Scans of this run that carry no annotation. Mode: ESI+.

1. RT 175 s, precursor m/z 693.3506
strong (>30%): 693.349
medium (5-30%): 204.087 254.159 280.316 284.120 343.128 347.843 380.189 385.237 391.143 392.883 410.171 480.281 506.940 507.733 524.646 528.281 543.317 561.825 598.287 627.238 663.753

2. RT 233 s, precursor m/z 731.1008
strong (>30%): 355.062 377.045 378.049
medium (5-30%): 86.099 142.101 143.081 169.103 231.089 278.031 356.063 357.064 379.047 382.713 448.930 450.254 457.708 505.428 526.532 551.343 627.003 629.362 727.906

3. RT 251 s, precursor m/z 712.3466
strong (>30%): 203.102
medium (5-30%): 135.005 171.110 184.977 185.093 204.105 213.125 228.146 273.052 302.164 351.299 380.833 381.213 385.659 415.285 492.177 503.808 561.740 562.273 583.285 597.004 688.328

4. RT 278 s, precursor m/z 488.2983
strong (>30%): 488.298
medium (5-30%): 120.080 121.032 184.072 188.033 217.081 217.131 227.157 228.134 228.939 238.097 255.040 319.235 337.025 338.121 341.804 353.946 359.936 387.143 413.268 470.281 477.063

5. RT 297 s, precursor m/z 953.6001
strong (>30%): 466.315 488.297
medium (5-30%): 202.034 247.135 287.049 337.248 367.255 412.285 414.289 430.305 431.293 467.321 469.313 489.303 490.303 504.254 583.223 636.712 825.961 832.252 888.315 932.629

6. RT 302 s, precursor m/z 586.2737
strong (>30%): 488.300
medium (5-30%): 125.100 132.097 143.088 166.954 196.149 209.087 226.165 227.141 227.177 237.144 265.206 302.166 338.248 348.217 353.179 399.255 412.283 413.289 430.301 490.303 504.758

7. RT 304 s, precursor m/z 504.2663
strong (>30%): 504.268
medium (5-30%): 86.094 121.025 156.075 175.003 185.079 199.133 211.173 213.035 226.117 233.139 237.181 304.149 318.223 324.062 372.281 386.037 391.304 409.383 440.850 468.252 484.279

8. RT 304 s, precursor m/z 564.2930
strong (>30%): 337.258 412.282 430.292
medium (5-30%): 99.069 105.075 135.086 158.081 158.099 195.107 231.131 231.173 277.210 319.244 320.258 337.324 338.252 367.136 412.333 413.284 431.296 503.230 504.262

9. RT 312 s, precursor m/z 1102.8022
strong (>30%): 540.916 541.917 542.912 560.896 562.898 564.893
medium (5-30%): 216.797 538.921 539.918 540.995 543.914 544.212 544.911 561.897 563.903 563.971 564.998 565.893 578.914 582.900
weak (<5%): 565.980 566.904

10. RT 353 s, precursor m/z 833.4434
strong (>30%): 437.194
medium (5-30%): 93.048 142.943 145.999 155.019 184.072 185.074 202.158 257.105 339.249 358.229 416.234 419.242 423.177 434.215 437.257 437.290 438.197 439.193 461.125 565.085 574.542

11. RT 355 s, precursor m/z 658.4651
strong (>30%): 244.263
medium (5-30%): 50.926 128.072 133.067 142.939 205.975 207.172 211.214 226.256 245.264 259.091 259.136 337.207 339.246 340.240 340.270 351.221 381.050 395.092 419.235 445.047 473.159

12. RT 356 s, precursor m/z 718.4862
strong (>30%): 304.284
medium (5-30%): 305.287 306.281 339.251 340.252 577.518
weak (<5%): 95.086 166.090 184.073 241.832 288.290 337.239 419.237 437.198 577.567 703.372

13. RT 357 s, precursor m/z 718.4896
strong (>30%): 304.285 305.286
medium (5-30%): 184.071 306.292 337.234 338.248 339.250 577.526
weak (<5%): 100.029 142.940 161.001 249.064 272.310 302.152 340.256 359.250 416.223 418.272 439.196 454.160 539.086 577.577

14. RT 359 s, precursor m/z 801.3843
strong (>30%): 142.938 184.073 303.228 423.178
medium (5-30%): 144.935 185.077 289.298 304.225 305.239 321.248 337.193 339.241 388.305 417.165 419.240 424.183 426.204 426.257 439.191 441.189 477.084 759.289

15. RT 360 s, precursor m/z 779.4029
strong (>30%): 303.228 304.230
medium (5-30%): 119.080 146.981 157.120 255.085 267.188 281.247 287.268 288.287 298.264 302.857 321.234 322.234 365.272 370.944 410.059 437.194 437.227 438.195 461.193 543.154

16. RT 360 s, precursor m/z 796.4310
strong (>30%): 303.230
medium (5-30%): 134.905 184.079 195.876 202.028 242.138 290.078 298.277 302.843 304.235 337.207 359.148 381.248 417.164 423.178 437.191 440.533 445.154 455.257 457.104 623.231 681.497

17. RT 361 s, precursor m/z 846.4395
strong (>30%): 119.083 415.212 416.215 437.194
medium (5-30%): 116.856 119.013 120.089 135.082 281.139 303.230 304.288 361.287 400.289 407.367 415.291 431.221 437.263 438.199 520.166 529.254 590.364 661.613

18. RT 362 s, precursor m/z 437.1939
strong (>30%): 437.194
medium (5-30%): 105.074 119.081 135.083 135.116 139.110 147.121 151.072 169.049 184.075 220.132 225.153 228.975 232.117 275.142 292.983 303.124 320.978 324.306 354.159 427.177 435.347

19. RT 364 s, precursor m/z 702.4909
strong (>30%): 286.276 288.289
medium (5-30%): 88.081 115.101 131.071 268.264 268.326 270.280 286.309 287.083 287.269 289.294 296.882 304.285 337.270 360.030 374.675 421.261 423.173 437.192 516.116 550.168

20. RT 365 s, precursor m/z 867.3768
strong (>30%): 453.166
medium (5-30%): 135.028 263.168 357.271 411.764 437.197 438.199 454.171 455.166 456.161 491.802 524.846 526.528 529.350 551.148 573.119 603.534 607.563 656.134 700.949 721.010 847.460

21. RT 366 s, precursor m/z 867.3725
strong (>30%): 453.169 454.173
medium (5-30%): 95.088 169.098 189.085 393.310 437.196 438.200 439.196 455.174 467.185 503.951 532.158 534.182 540.231 603.633 605.547 608.561 641.044 647.310 810.592 865.506

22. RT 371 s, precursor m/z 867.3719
strong (>30%): 453.169
medium (5-30%): 437.193 454.171 455.170

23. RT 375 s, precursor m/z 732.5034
strong (>30%): 184.074 316.321 318.299
medium (5-30%): 214.124 276.118 279.239 300.285 304.208 305.047 316.128 317.326 318.259 319.303 320.302 337.245 339.250 418.158 437.195 503.187 504.821 519.096 559.866

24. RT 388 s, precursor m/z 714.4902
strong (>30%): 282.278
medium (5-30%): 215.858 227.198 242.185 253.288 264.266 265.261 283.283 300.284 300.992 301.303 304.007 311.094 339.253 344.938 397.022 413.258 417.280 431.291 455.299 527.846 577.513

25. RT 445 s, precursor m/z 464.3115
strong (>30%): 118.996 123.114 127.039 142.058 152.080 152.115 155.061 156.078 157.080 168.081 184.069 205.168 206.088 213.935 227.204 237.980 297.238 308.288 317.295 321.263 351.213 451.131

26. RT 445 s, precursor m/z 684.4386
strong (>30%): 684.434
medium (5-30%): 105.110 188.104 237.181 251.188 284.270 315.262 319.218 337.185 338.281 341.305 348.202 351.251 373.348 376.778 387.276 389.336 390.293 391.290 521.345 547.364 682.421

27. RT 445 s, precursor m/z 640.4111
strong (>30%): 184.074 640.411
medium (5-30%): 155.106 185.074 214.124 222.142 265.269 302.252 319.229 320.230 321.241 327.229 333.153 339.339 341.312 342.385 345.233 351.940 363.209 365.219 485.194 638.875

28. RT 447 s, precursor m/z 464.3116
strong (>30%): 102.097 121.067 151.094 156.079 164.075 186.094 337.159 377.193 464.309
medium (5-30%): 86.092 95.086 127.100 142.063 149.136 200.100 215.091 216.999 223.091 243.140 295.325 320.337 450.667

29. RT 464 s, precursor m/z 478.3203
strong (>30%): 478.322
medium (5-30%): 84.077 105.069 138.090 139.025 155.009 156.075 184.076 187.165 197.158 231.212 258.154 265.177 275.188 277.209 295.113 341.296 359.215 388.211 423.304 438.050 461.269

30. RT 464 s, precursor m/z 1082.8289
strong (>30%): 782.564 783.563
medium (5-30%): 723.495 778.544 780.535 782.710 784.573 785.581
weak (<5%): 146.976 184.084 370.136 481.252 741.542 761.640 766.525 768.370 779.533 781.456 781.631 783.485 793.388 1044.489

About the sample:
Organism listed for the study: Homo sapiens
Mass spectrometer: maXis
Run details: material: fermented food; food sample: FF5
Dataset: CF Sputum vs. Food
Tags: sputum
